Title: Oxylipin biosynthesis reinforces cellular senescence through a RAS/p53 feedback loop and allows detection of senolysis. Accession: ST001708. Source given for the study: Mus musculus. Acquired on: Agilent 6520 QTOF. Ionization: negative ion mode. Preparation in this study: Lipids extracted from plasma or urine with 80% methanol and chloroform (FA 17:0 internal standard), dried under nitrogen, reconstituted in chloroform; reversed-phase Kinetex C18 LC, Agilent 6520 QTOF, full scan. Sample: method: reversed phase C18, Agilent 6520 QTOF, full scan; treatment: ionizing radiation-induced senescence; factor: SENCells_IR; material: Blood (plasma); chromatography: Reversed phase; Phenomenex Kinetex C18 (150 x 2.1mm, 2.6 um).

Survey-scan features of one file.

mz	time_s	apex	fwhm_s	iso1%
451.404	1660	1.0e3	9	-
714.553	1660	8.2e2	10	-
795.421	1661	1.9e3	12	-
760.516	1661	1.3e3	32	-
795.576	1661	1.3e3	8	-
667.461	1661	1.2e3	10	-
623.488	1661	1.2e3	9	-
577.480	1661	1.0e3	11	-
787.523	1661	9.2e2	12	-
195.135	1662	2.0e3	15	-
459.330	1662	9.4e2	7	-
169.156	1662	9.3e2	9	-
655.441	1663	1.3e3	12	-
709.942	1663	8.6e2	86	-
644.573	1663	8.5e2	20	-
339.323	1664	1.9e3	41	-
704.596	1664	1.5e3	21	-
771.644	1664	1.2e3	23	-
752.547	1664	1.2e3	36	-
845.674	1665	2.1e3	7	-
824.578	1665	1.6e3	15	-
171.101	1665	1.4e3	9	-
153.056	1665	1.3e3	15	-
325.304	1665	1.1e3	9	-
635.516	1665	7.9e2	7	-
157.087	1666	1.9e3	7	-
1112.981	1666	1.2e3	21	-
181.155	1666	1.2e3	40	-
511.403	1666	8.0e2	9	-
669.141	1667	1.3e3	58	-
357.209	1667	1.3e3	10	-
763.584	1667	1.2e3	9	-
194.988	1667	9.9e2	30	-
789.596	1668	2.0e3	18	-
159.068	1668	1.9e3	22	-
700.550	1668	1.0e3	9	-
118.058	1668	9.7e2	21	-
395.329	1668	9.5e2	8	-
552.487	1668	8.6e2	9	-
823.645	1668	8.4e2	9	-
770.554	1668	7.8e2	10	-
591.496	1669	1.2e3	9	-
762.525	1669	1.2e3	30	-
718.533	1669	1.0e3	8	-
563.490	1669	9.8e2	10	-
491.436	1669	8.8e2	14	-
135.080	1669	8.2e2	14	-
200.120	1670	2.2e3	71	-
737.533	1670	1.5e3	10	-
668.142	1670	1.4e3	73	-
321.177	1670	1.4e3	20	-
881.633	1670	1.1e3	6	-
981.657	1670	1.0e3	15	-
477.393	1670	9.0e2	10	-
909.677	1670	8.4e2	6	-
798.524	1670	7.9e2	9	-
607.506	1671	1.3e3	35	-
737.551	1671	1.2e3	11	-
577.495	1671	1.1e3	10	-
887.586	1671	7.7e2	12	-
84.012	1672	1.4e3	127	-
167.103	1672	1.3e3	15	-
549.504	1672	1.1e3	13	-
507.428	1672	1.1e3	5	-
987.621	1672	9.5e2	13	-
623.503	1672	9.1e2	13	-
555.998	1672	8.7e2	22	-
147.068	1672	8.4e2	12	-
151.111	1672	8.0e2	6	-
762.572	1673	1.9e3	14	-
836.545	1673	1.6e3	17	-
684.290	1673	1.5e3	24	-
593.488	1673	1.3e3	4	-
820.550	1673	1.3e3	9	-
899.581	1673	1.2e3	18	-
969.617	1673	1.2e3	6	-
868.599	1673	1.2e3	21	-
693.574	1673	1.2e3	16	-
597.398	1673	1.1e3	14	-
813.528	1673	9.1e2	11	-
849.668	1673	8.4e2	8	-
509.428	1674	1.3e3	7	-
437.346	1674	1.0e3	8	-
765.580	1674	8.5e2	9	-
1055.945	1675	1.7e3	65	-
167.070	1675	1.7e3	33	-
297.249	1675	1.4e3	6	-
702.551	1675	1.1e3	10	-
507.050	1675	9.0e2	20	-
114.063	1675	8.0e2	9	-
498.916	1676	1.8e3	17	-
863.616	1676	1.8e3	15	-
848.542	1676	1.4e3	43	-
936.584	1676	1.3e3	18	-
726.315	1676	1.2e3	18	-
736.531	1676	1.1e3	14	-
1122.016	1676	8.9e2	10	-
495.421	1677	1.5e3	12	-
423.344	1677	1.2e3	11	-
169.155	1677	9.1e2	12	-
157.086	1678	1.8e3	15	-
159.071	1678	1.7e3	26	-
479.423	1678	1.5e3	9	-
691.571	1678	1.1e3	12	-
677.581	1678	9.6e2	10	-
704.534	1678	8.2e2	14	-
825.616	1678	8.0e2	13	-
128.043	1678	7.7e2	11	-
273.135	1679	1.6e3	10	-
693.563	1679	1.4e3	8	-
243.148	1679	1.1e3	6	-
567.381	1679	1.1e3	12	-
157.051	1680	1.5e3	9	-
143.105	1680	1.4e3	31	-
165.125	1680	1.3e3	42	-
507.433	1681	1.4e3	9	-
644.574	1681	9.3e2	17	-
1030.598	1682	1.6e3	36	-
704.592	1682	1.3e3	12	-
471.272	1682	1.3e3	14	-
551.429	1682	1.0e3	12	-
856.565	1682	9.8e2	9	-
870.557	1682	9.4e2	31	-
668.479	1682	8.3e2	12	-
951.587	1683	2.2e3	17	-
793.577	1683	1.9e3	6	-
89.029	1683	1.4e3	11	-
770.862	1683	8.0e2	26	-
143.069	1684	1.9e3	113	-
110.987	1684	1.9e3	7	-
123.044	1684	7.9e2	16	-
846.673	1685	1.6e3	14	-
549.510	1685	1.5e3	8	-
593.499	1685	1.4e3	14	-
479.410	1685	1.2e3	8	-
881.601	1685	1.1e3	9	-
453.326	1685	9.3e2	15	-
954.596	1685	9.1e2	6	-
297.242	1686	1.8e3	12	-
777.588	1686	1.5e3	7	-
561.475	1686	9.2e2	12	-
753.558	1686	8.8e2	18	-
506.051	1687	1.3e3	68	-
101.023	1687	1.2e3	109	-
463.403	1687	1.1e3	24	-
713.055	1687	1.1e3	53	-
705.576	1687	1.0e3	15	-
173.076	1687	9.8e2	9	-
563.496	1687	9.8e2	21	-
93.033	1687	9.4e2	16	-
637.282	1688	1.8e3	16	-
637.469	1688	1.8e3	10	-
819.565	1688	1.5e3	9	-
837.594	1688	1.4e3	22	-
763.552	1688	1.2e3	25	-
771.652	1688	1.1e3	12	-
983.013	1688	8.6e2	10	-
155.106	1689	1.7e3	12	-
197.112	1689	1.3e3	18	-
713.601	1689	1.0e3	12	-
387.318	1689	8.3e2	7	-
477.399	1689	8.2e2	8	-
257.235	1689	8.0e2	12	-
437.358	1690	9.9e2	11	-
778.574	1691	1.6e3	10	-
737.540	1691	1.5e3	9	-
748.388	1691	1.5e3	64	-
871.590	1691	1.2e3	13	-
757.591	1691	1.2e3	12	-
839.608	1691	1.2e3	6	-
740.539	1691	8.1e2	16	-
184.176	1692	1.4e3	12	-
577.495	1692	1.2e3	11	-
432.341	1692	1.1e3	64	-
167.140	1692	1.0e3	35	-
131.034	1692	9.8e2	48	-
139.039	1692	8.6e2	11	-
195.139	1693	1.7e3	18	-
304.237	1693	1.0e3	12	-
840.579	1694	1.7e3	38	-
459.362	1694	1.7e3	14	-
693.569	1694	1.2e3	10	-
713.492	1694	1.1e3	12	-
795.646	1694	1.0e3	10	-
907.707	1694	9.9e2	7	-
657.412	1694	9.7e2	12	-
111.079	1695	1.6e3	68	-
425.329	1695	1.1e3	9	-
649.539	1695	8.6e2	10	-
381.336	1696	1.3e3	7	-
579.499	1696	1.2e3	16	-
773.025	1696	9.0e2	23	-
181.084	1696	8.4e2	14	-
539.411	1696	8.3e2	11	-
321.173	1697	2.1e3	39	-
778.558	1697	1.6e3	15	-
779.603	1697	1.5e3	13	-
765.566	1697	1.4e3	12	-
834.537	1697	1.2e3	14	-
764.540	1697	1.2e3	6	-
